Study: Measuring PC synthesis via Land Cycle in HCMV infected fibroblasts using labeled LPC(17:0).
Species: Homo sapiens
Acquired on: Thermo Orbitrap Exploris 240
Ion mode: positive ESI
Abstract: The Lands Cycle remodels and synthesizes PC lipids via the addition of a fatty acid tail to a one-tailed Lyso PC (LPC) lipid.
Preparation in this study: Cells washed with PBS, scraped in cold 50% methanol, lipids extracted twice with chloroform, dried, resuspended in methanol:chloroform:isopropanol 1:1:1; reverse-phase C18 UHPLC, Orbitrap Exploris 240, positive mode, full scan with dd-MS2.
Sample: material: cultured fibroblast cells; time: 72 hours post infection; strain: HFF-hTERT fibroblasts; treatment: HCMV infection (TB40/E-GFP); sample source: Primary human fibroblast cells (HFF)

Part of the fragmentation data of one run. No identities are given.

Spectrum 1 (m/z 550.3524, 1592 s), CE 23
m/z,Abund
69.9747,83
79.8896,77
88.9781,100
100.9889,86
212.0466,85
301.6791,77
310.2013,93

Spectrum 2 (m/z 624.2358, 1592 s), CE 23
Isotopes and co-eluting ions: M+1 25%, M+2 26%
m/z,Abund
71.0755,64
149.1300,58
221.0848,66
228.9703,100
343.3645,53

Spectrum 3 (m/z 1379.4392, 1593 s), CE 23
m/z,Abund
202.0892,100
252.1342,59
294.0963,54
365.8900,56
475.9016,54
525.1693,62
831.3436,56
978.4124,62
1209.7256,65

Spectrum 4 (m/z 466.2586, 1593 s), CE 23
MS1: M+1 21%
m/z,Abund
83.8899,52
202.0894,100
209.9179,51
228.9694,59
296.0344,57

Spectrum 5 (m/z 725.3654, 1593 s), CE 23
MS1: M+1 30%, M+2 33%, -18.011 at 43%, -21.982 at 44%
m/z,Abund
99.9004,3
444.1685,3
486.8586,3
557.7172,3
725.3653,100

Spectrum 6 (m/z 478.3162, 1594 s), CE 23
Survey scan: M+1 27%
m/z,Abund
54.0267,45
202.0892,85
228.9670,100
290.2950,53
321.8180,50
344.1072,46
407.9974,61
428.0288,53

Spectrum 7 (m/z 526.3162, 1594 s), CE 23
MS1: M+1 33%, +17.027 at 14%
m/z,Abund
73.0927,42
89.0597,37
126.9709,30
128.8404,34
133.0862,94
160.8610,31
188.8534,31
228.9620,46
327.2014,100
391.3533,37
447.0234,40

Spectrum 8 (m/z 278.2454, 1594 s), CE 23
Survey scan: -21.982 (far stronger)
m/z,Abund
85.9818,18
93.0245,19
95.8588,18
98.0867,20
170.9583,18
278.2463,100

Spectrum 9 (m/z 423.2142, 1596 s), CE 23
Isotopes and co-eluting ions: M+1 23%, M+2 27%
m/z,Abund
152.0459,1
163.9668,1
228.9709,1
266.9315,1
423.2139,100

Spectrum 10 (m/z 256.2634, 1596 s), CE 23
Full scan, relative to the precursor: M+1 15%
m/z,Abund
256.2633,100

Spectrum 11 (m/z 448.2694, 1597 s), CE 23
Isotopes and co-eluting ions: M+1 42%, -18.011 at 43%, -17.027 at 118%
m/z,Abund
86.0621,60
97.1358,59
188.9129,56
228.9735,79
239.8740,66
246.0370,62
376.3014,62
377.0161,64
430.1503,100

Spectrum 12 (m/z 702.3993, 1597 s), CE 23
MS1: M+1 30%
m/z,Abund
89.0598,48
133.0863,100
177.1123,61
203.7995,29
503.3069,64
547.3740,32

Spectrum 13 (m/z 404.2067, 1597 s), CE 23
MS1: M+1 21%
m/z,Abund
60.0041,80
100.1096,86
128.8664,100
202.7968,87
315.0532,81
320.2841,77

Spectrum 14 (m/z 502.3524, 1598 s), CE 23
m/z,Abund
67.0209,12
116.9956,13
149.0450,14
202.0781,100
203.0824,15
228.9594,13
281.0527,15
299.0628,16
311.6906,12
348.7350,13
359.0304,17
460.8129,12
475.4915,13
484.5789,13

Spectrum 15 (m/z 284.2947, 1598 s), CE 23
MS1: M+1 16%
m/z,Abund
228.9718,1
284.2946,100

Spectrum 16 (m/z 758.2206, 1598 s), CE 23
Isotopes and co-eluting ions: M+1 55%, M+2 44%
m/z,Abund
149.0450,19
221.0841,25
225.0437,8
228.9694,8
239.0955,15
281.0513,47
299.0618,100
341.0185,21
355.0696,47
359.0282,40
415.0368,44
429.0883,69
503.1069,58
758.2209,12

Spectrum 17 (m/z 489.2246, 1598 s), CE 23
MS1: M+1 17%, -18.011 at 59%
m/z,Abund
92.0624,1
121.0063,2
217.1352,2
228.9621,2
433.2528,2
489.2250,100

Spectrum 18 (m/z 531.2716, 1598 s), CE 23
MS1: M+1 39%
m/z,Abund
90.9513,2
158.8336,2
210.0583,2
228.9667,4
368.3138,2
387.9029,2
531.2715,100

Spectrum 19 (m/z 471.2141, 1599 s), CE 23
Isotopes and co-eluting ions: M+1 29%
m/z,Abund
70.9216,2
111.8614,2
173.9578,2
278.9810,2
471.2138,100

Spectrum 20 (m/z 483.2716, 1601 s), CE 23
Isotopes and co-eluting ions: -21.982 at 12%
m/z,Abund
89.0597,89
133.0859,74
252.7813,43
413.8810,46
467.3589,100

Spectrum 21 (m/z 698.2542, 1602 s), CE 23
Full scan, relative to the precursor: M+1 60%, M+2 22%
m/z,Abund
115.8750,84
160.0732,88
332.1553,96
384.4154,92
392.4091,96
546.1058,100

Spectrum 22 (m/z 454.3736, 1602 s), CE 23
m/z,Abund
89.0598,100
124.0096,58
133.0858,85
169.0024,64
178.9223,62
202.0894,99
217.1358,55
286.9909,57
437.3445,89

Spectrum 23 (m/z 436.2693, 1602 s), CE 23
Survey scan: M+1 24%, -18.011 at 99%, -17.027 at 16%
m/z,Abund
76.9295,77
91.1104,81
227.9504,71
245.9741,100

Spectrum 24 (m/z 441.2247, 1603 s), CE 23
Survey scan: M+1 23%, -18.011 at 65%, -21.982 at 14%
m/z,Abund
92.9942,1
106.1182,1
153.0988,1
155.0937,1
171.9406,1
228.9644,3
231.8347,1
283.7971,1
441.2245,100

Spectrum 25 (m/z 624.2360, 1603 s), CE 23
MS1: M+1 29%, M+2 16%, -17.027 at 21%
m/z,Abund
88.6286,46
89.8308,40
92.1668,41
119.2803,43
135.4995,52
228.9662,100
319.3260,50

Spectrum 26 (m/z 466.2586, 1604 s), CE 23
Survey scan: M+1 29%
m/z,Abund
79.1150,59
88.9298,63
202.0893,100
228.9101,63
228.9668,81
262.1209,67
289.2457,59
390.3789,54
416.9235,62

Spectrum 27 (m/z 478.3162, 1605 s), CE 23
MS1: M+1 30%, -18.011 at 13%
m/z,Abund
56.9973,59
72.0356,51
73.9516,51
86.9339,58
142.0879,58
165.9905,67
202.0892,100
229.1677,53
264.7148,53
316.0482,63

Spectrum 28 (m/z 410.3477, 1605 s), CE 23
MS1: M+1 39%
m/z,Abund
56.3854,80
68.6886,81
87.6675,84
93.1328,78
98.3009,90
98.7166,100
118.4334,72
136.1741,76
137.2528,79
149.4844,81
175.5300,76
228.9605,97

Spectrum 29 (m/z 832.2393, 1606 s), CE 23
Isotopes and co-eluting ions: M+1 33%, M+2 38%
m/z,Abund
146.1525,5
184.9122,5
221.0845,13
228.9620,9
228.9750,7
239.0957,7
281.0511,12
287.8858,6
299.0625,26
355.0701,100
363.0833,5
415.0356,10
429.0888,13
566.9879,5

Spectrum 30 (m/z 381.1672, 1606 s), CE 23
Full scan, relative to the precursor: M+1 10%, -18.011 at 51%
m/z,Abund
81.9326,2
121.0108,2
168.0951,2
169.1449,2
381.1673,100

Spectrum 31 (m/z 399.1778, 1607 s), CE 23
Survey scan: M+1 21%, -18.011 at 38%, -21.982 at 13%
m/z,Abund
58.0697,48
79.8730,52
139.8457,55
202.0894,100
205.0198,51
282.8881,48

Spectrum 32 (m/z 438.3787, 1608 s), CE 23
m/z,Abund
50.0157,52
59.0677,52
70.9093,52
164.9166,50
169.8820,48
202.0894,100
228.9621,75

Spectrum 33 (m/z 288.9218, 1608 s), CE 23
m/z,Abund
171.0136,38
220.9343,64
256.2635,100

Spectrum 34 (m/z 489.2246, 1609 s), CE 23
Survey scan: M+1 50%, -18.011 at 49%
m/z,Abund
75.0920,2
107.0671,2
133.8392,2
158.0756,2
202.0894,4
302.0319,2
400.9878,2
418.9961,2
467.0245,2
489.2252,100

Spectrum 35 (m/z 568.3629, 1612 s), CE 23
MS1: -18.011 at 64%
m/z,Abund
95.8728,16
121.8445,18
164.8615,19
202.0778,100
271.0210,15
287.9539,15
300.3616,19
410.8721,16

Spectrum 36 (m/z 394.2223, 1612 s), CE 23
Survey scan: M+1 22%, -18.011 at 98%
m/z,Abund
50.0664,100
72.9505,82
107.0171,93
199.9374,88
246.7985,90

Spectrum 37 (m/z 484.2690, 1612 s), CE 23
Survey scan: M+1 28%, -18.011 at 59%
m/z,Abund
58.9087,6
59.9192,7
89.0598,7
228.9610,12
296.9793,7
484.2748,100

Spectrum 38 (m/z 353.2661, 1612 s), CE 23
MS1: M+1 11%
m/z,Abund
228.9620,3
253.2291,2
324.3831,2
353.2659,100

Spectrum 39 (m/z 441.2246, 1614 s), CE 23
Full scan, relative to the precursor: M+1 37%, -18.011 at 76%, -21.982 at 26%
m/z,Abund
143.9595,1
279.8308,1
339.6850,1
441.2245,100

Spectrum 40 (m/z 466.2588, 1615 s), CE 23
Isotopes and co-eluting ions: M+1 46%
m/z,Abund
50.1163,60
50.7821,49
56.6529,62
65.6668,57
83.9588,57
99.5740,56
108.5459,67
150.4612,51
181.6132,55
218.6241,60
228.9622,100
261.4850,53
361.6373,61

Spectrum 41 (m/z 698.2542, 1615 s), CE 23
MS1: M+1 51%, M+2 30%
m/z,Abund
143.8778,49
202.0659,100
202.0894,86
221.0841,49
228.9681,87
311.9222,45
369.1225,49
548.0870,39

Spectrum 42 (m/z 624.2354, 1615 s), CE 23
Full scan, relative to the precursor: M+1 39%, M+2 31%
m/z,Abund
202.0894,100
228.9718,51
319.0593,43

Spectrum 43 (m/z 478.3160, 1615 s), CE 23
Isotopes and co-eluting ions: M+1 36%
m/z,Abund
124.1467,54
197.8454,59
228.9662,100
314.0455,55

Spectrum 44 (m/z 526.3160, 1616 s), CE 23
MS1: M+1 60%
m/z,Abund
133.0859,94
179.0537,69
228.9654,92
296.2553,51
327.2021,100
339.2104,54
344.0148,61

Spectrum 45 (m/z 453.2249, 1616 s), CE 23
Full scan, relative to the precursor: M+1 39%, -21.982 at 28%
m/z,Abund
142.1092,5
351.9844,5
356.3016,5
388.3082,5
411.3579,6
453.2243,100

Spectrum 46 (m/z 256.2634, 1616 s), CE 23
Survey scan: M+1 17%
m/z,Abund
256.2631,100

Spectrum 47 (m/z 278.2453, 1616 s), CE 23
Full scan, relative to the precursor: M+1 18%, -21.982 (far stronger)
m/z,Abund
51.2751,4
158.2118,4
197.6678,4
278.2453,100

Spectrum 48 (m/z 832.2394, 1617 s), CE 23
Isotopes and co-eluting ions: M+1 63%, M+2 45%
m/z,Abund
88.9782,8
107.9667,9
165.9165,8
221.0850,23
239.0961,13
258.9439,7
281.0528,11
299.0621,28
355.0701,100
359.0296,14
415.0371,12
429.0886,18
511.2535,8
624.4089,8

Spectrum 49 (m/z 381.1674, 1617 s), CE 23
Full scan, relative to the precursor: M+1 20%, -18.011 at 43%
m/z,Abund
155.8924,1
228.9618,1
381.1673,100

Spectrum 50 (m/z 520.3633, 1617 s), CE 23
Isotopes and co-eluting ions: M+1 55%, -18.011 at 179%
m/z,Abund
78.0077,85
103.9610,100
158.0696,88
218.2330,93
228.9680,96

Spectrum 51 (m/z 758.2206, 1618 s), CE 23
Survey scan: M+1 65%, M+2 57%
m/z,Abund
149.0451,17
184.0731,20
202.0891,8
221.0849,20
225.0434,12
239.0952,13
281.0509,38
299.0617,100
341.0189,17
355.0703,47
359.0287,32
415.0366,35
429.0890,66
503.1072,51

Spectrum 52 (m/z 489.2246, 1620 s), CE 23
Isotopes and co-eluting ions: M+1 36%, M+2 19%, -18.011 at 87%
m/z,Abund
180.1780,2
188.7786,2
224.1953,1
228.9698,2
261.7230,1
489.2254,100

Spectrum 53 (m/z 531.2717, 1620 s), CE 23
m/z,Abund
65.9501,5
157.9575,5
202.0893,9
470.7241,6
493.9511,5
531.2707,100

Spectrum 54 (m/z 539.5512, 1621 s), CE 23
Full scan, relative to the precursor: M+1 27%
m/z,Abund
57.4953,91
62.3045,84
71.2587,83
102.5272,96
162.4391,83
184.3188,71
187.6350,74
211.6300,79
215.5962,83
326.8374,100
338.2317,88

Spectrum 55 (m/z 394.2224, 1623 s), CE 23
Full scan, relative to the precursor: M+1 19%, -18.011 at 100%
m/z,Abund
52.0333,94
55.0823,89
55.9658,93
94.0699,100

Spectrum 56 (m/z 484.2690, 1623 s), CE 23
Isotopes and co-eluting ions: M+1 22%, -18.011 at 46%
m/z,Abund
88.9782,12
89.0597,10
202.0895,14
228.9652,11
240.8560,7
268.2442,8
467.3617,8
484.2748,100

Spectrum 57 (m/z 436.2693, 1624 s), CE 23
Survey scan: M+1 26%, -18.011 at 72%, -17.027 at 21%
m/z,Abund
183.1912,96
199.0694,97
384.1968,100

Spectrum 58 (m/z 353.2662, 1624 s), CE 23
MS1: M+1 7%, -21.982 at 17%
m/z,Abund
51.0210,1
70.0688,2
76.8821,1
124.9384,1
162.8202,2
228.9613,2
353.2661,100

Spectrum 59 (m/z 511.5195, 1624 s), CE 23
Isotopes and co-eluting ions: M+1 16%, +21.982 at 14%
m/z,Abund
80.0120,99
208.2034,100

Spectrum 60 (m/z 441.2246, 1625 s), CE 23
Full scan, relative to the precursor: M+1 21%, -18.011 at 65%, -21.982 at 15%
m/z,Abund
202.0894,2
242.2290,1
441.2244,100
